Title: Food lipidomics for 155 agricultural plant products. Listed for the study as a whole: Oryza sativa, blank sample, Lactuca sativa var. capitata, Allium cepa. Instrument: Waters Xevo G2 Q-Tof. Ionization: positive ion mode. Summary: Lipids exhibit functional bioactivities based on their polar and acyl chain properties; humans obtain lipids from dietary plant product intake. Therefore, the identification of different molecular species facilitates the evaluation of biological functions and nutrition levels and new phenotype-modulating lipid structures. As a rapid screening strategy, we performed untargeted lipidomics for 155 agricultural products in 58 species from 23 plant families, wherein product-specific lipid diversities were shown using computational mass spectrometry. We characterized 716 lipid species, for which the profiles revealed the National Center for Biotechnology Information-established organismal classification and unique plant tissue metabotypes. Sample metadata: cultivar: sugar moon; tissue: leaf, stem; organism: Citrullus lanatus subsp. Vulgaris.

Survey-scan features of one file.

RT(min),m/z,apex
6.34,861.741,4.8e2
6.36,785.580,9.3e2
6.36,535.446,5.5e2
6.36,1036.802,5.0e2
6.36,155.115,3.9e2
6.38,163.149,1.2e3
6.38,784.593,8.4e2
6.38,203.180,8.1e2
6.38,177.166,8.1e2
6.38,689.616,5.8e2
6.38,327.305,4.8e2
6.42,128.108,1.2e3
6.42,1056.807,9.4e2
6.42,171.147,7.6e2
6.42,781.548,5.9e2
6.42,114.093,5.1e2
6.42,125.108,4.7e2
6.42,798.637,4.6e2
6.45,557.493,1.4e3
6.45,149.931,8.4e2
6.45,789.469,4.7e2
6.45,711.476,3.6e2
6.47,1101.815,1.0e3
6.47,581.465,6.2e2
6.47,702.627,5.0e2
6.47,760.563,5.0e2
6.49,1088.814,1.4e3
6.49,782.567,1.1e3
6.49,139.124,6.4e2
6.49,778.550,6.1e2
6.49,536.433,5.9e2
6.49,908.726,4.0e2
6.49,156.138,3.3e2
6.51,846.714,1.0e3
6.51,581.432,8.9e2
6.51,785.671,4.8e2
6.51,735.453,4.7e2
6.51,569.450,4.2e2
6.51,685.615,4.2e2
6.53,688.630,1.6e3
